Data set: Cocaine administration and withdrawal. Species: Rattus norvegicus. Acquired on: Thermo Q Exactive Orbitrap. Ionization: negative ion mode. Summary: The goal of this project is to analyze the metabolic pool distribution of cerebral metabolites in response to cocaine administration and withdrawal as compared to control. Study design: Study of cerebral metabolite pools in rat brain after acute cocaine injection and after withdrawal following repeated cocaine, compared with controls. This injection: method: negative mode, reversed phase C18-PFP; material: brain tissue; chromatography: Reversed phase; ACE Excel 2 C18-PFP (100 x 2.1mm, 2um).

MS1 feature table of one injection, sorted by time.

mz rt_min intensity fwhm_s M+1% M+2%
369.2 1.69 1.8e5 2 18 4
314.1 1.69 4.2e4 3 19 -
410.2 1.72 5.8e4 2 23 -
416.2 1.75 1.3e5 2 19 9
267.1 1.75 6.6e4 2 13 7
208.1 1.75 5.2e4 2 14 -
279.1 1.75 4.0e4 2 31 -
426.2 1.76 7.0e4 2 24 11
369.2 1.78 2.2e5 2 16 4
661.9 1.78 4.9e4 2 32 -
585.0 1.78 6.7e5 2 24 6
292.1 1.78 6.3e5 2 13 3
207.1 1.78 1.2e5 2 - -
202.1 1.78 6.7e4 2 9 -
281.1 1.80 4.9e4 2 14 -
395.1 1.80 4.1e4 2 15 10
233.0 1.81 3.8e5 2 9 7
243.1 1.81 5.1e4 2 22 -
296.1 1.83 1.2e5 2 16 3
364.2 1.84 6.6e4 2 19 9
759.0 1.84 4.3e4 5 23 -
411.2 1.87 8.6e4 2 25 -
453.2 1.88 8.7e4 2 26 6
172.1 1.89 1.0e6 2 11 1
171.2 1.90 8.3e4 2 - -
218.1 1.90 4.1e4 2 17 24
188.1 1.91 8.6e4 2 11 3
549.2 1.91 7.2e4 2 32 -
164.0 1.92 1.4e6 2 10 1
369.1 1.92 5.8e4 2 21 9
328.9 1.92 5.6e4 2 25 -
683.2 1.92 4.0e4 2 45 13
368.1 1.93 6.7e4 2 - -
274.1 1.93 6.5e5 2 13 6
217.0 1.95 5.5e4 2 14 14
266.0 1.97 4.5e4 2 29 13
823.1 1.98 5.1e4 2 28 6
345.1 2.01 8.5e4 2 21 7
173.0 2.04 1.4e5 2 12 6
235.1 2.04 1.0e5 2 13 -
518.3 2.05 3.4e5 2 23 6
258.0 2.05 1.5e5 2 14 -
777.1 2.05 5.9e4 2 41 13
680.3 2.07 4.1e4 2 28 14
653.0 2.09 6.4e4 2 25 13
188.0 2.10 4.6e5 2 11 1
326.1 2.10 2.7e5 2 16 4
515.0 2.10 1.2e5 2 26 5
144.0 2.10 9.5e4 2 11 -
212.0 2.11 5.3e4 2 12 6
683.0 2.12 8.8e4 3 32 11
518.2 2.12 7.2e4 2 28 -
874.9 2.13 7.0e4 2 50 19
645.0 2.13 5.3e4 2 32 -
356.2 2.13 2.6e6 2 17 3
712.8 2.13 1.6e6 2 26 9
194.1 2.13 7.7e4 2 13 -
751.9 2.13 4.9e4 2 50 9
795.9 2.13 4.1e4 2 48 -
208.1 2.14 2.8e6 2 12 2
564.9 2.14 5.2e5 2 35 11
417.1 2.14 4.3e5 2 30 5
564.2 2.14 2.2e5 2 - -
722.0 2.14 2.2e5 2 35 12
395.2 2.14 7.8e4 2 38 8
207.2 2.15 3.1e5 2 - -
416.2 2.15 1.4e5 2 - -
573.9 2.15 9.8e4 2 35 -
648.4 2.15 5.1e4 2 67 -
365.1 2.16 3.8e5 2 19 5
411.4 2.16 9.3e4 2 - -
559.8 2.16 7.7e4 2 36 13
731.2 2.16 4.2e4 2 25 -
412.1 2.16 2.4e5 2 24 7
568.9 2.16 8.7e4 2 34 -
549.2 2.16 5.5e4 2 31 -
203.1 2.17 2.5e6 2 14 1
407.0 2.17 6.4e5 2 20 5
544.1 2.17 3.1e5 2 35 9
178.1 2.17 4.2e4 2 17 -
272.1 2.17 9.9e4 2 13 8
633.3 2.17 9.6e4 2 47 30
427.2 2.17 8.6e4 2 22 -
429.2 2.17 8.1e4 2 31 4
222.0 2.18 6.1e4 2 18 10
241.2 2.18 5.1e4 2 12 11
356.1 2.22 2.7e5 2 17 -
830.2 2.22 7.1e4 2 22 8
712.9 2.22 6.3e4 2 34 9
249.1 2.26 2.8e5 2 12 2
499.0 2.26 6.9e4 2 25 9
194.0 2.29 4.3e5 2 11 1
816.2 2.31 6.6e4 4 - -
815.5 2.31 5.7e4 3 30 -
765.7 2.38 4.8e4 2 26 -
444.1 2.39 5.6e4 2 26 -
269.1 2.39 4.4e4 2 17 10
851.3 2.41 6.3e4 1 29 11
322.2 2.42 4.3e4 2 24 6
231.1 2.43 8.7e4 2 15 -
224.0 2.43 5.5e4 2 - -
192.1 2.43 4.0e4 2 13 -
880.2 2.45 7.1e4 3 16 -
879.5 2.45 5.7e4 2 38 -
822.7 2.52 1.4e5 3 25 3
823.1 2.53 7.1e4 4 21 5
915.1 2.55 4.6e4 2 - -
309.1 2.57 5.0e4 2 19 9
414.2 2.60 2.2e5 4 23 4
858.2 2.63 7.6e4 2 41 6
422.1 2.63 4.8e4 5 27 -
389.1 2.63 2.3e5 2 20 6
225.2 2.65 5.8e4 21 - -
886.8 2.67 1.8e5 2 31 3
446.2 2.71 4.1e4 2 34 -
414.1 2.72 2.0e5 2 24 4
814.9 2.72 7.3e4 2 37 -
187.0 2.73 1.3e5 2 9 6
800.9 2.75 1.8e5 2 36 11
400.2 2.76 5.9e5 2 24 4
922.1 2.76 4.6e4 2 75 -
823.2 2.76 4.5e4 2 54 28
739.1 2.83 9.8e4 3 21 -
820.9 2.88 9.9e4 2 49 -
823.0 2.88 6.6e4 2 30 28
618.1 2.88 6.5e4 2 51 -
620.1 2.88 5.9e4 2 58 -
198.0 2.89 5.0e6 2 12 -
200.0 2.89 1.5e6 2 11 1
396.8 2.89 6.6e5 2 34 -
398.9 2.89 4.2e5 2 29 19
419.1 2.89 1.4e5 2 20 -
471.2 2.89 1.0e5 2 27 10
818.9 2.89 7.8e4 2 54 -
396.2 2.89 7.0e4 2 - -
181.0 2.89 5.4e4 2 12 -
421.1 2.89 5.3e4 2 - -
736.0 2.91 7.4e4 1 37 -
360.1 2.92 5.2e5 5 19 -
362.1 2.92 1.8e5 5 20 -
898.0 2.92 9.2e4 3 33 -
537.0 2.92 8.5e4 2 33 15
900.0 2.92 3.9e4 2 34 13
720.9 2.92 3.0e5 3 44 -
722.9 2.92 2.0e5 3 33 25
245.1 2.92 1.4e5 2 19 3
606.0 2.92 7.6e4 2 39 -
743.2 2.94 4.4e4 4 38 -
888.8 2.95 4.4e4 3 35 -
736.0 2.98 6.5e4 2 32 -
777.2 2.98 3.9e4 3 27 -
255.1 2.99 7.5e5 2 16 2
751.0 2.99 2.8e5 2 44 17
375.2 2.99 6.0e4 2 20 -
750.3 2.99 4.2e4 2 - -
704.9 3.00 4.5e4 2 25 -
350.1 3.02 4.3e4 2 25 11
265.1 3.07 3.5e5 2 14 6
530.9 3.07 5.5e4 2 34 18
970.2 3.07 1.1e5 1 58 -
293.1 3.08 9.8e4 3 14 8
226.1 3.11 1.2e5 2 24 -
228.1 3.11 4.9e4 2 - -
242.0 3.12 9.7e5 2 15 -
244.0 3.12 9.3e5 2 11 1
486.8 3.12 2.4e5 1 25 -
484.7 3.12 1.4e5 2 37 -
488.8 3.12 1.3e5 2 18 6
509.0 3.12 8.3e4 3 20 -
754.0 3.12 4.1e4 2 30 -
511.0 3.12 4.1e4 3 30 11
528.3 3.13 5.3e4 2 26 -
337.1 3.27 8.6e4 2 24 5
190.0 3.38 4.1e4 2 16 -
996.4 3.43 5.2e4 3 14 -
995.8 3.44 4.9e4 3 - -
952.1 3.45 1.2e5 3 - -
894.9 3.46 1.3e5 3 - -
952.7 3.46 8.0e4 3 15 -
850.6 3.47 1.4e5 2 30 5
894.1 3.48 5.3e4 3 - -
329.3 3.48 4.1e4 3 25 -
849.9 3.52 4.1e4 3 - -
849.4 3.53 4.4e4 3 - -
451.4 3.60 1.4e5 2 25 5
798.9 3.60 8.4e4 2 - -
513.1 3.60 6.6e4 2 46 11
410.3 3.66 5.6e4 2 26 5
857.0 3.68 4.3e4 3 - -
933.8 3.69 4.1e4 3 38 -
881.8 3.72 1.3e5 2 4 -
882.3 3.73 4.4e4 3 - -
257.2 3.74 4.8e4 2 16 4
830.9 3.79 1.0e5 2 - -
869.5 3.81 5.2e4 3 42 18
665.8 3.84 4.2e4 3 - -
795.6 3.90 4.9e4 2 - -
596.9 3.91 4.5e4 3 - -
885.1 3.91 4.4e4 3 13 -
863.9 3.92 4.9e4 2 - -
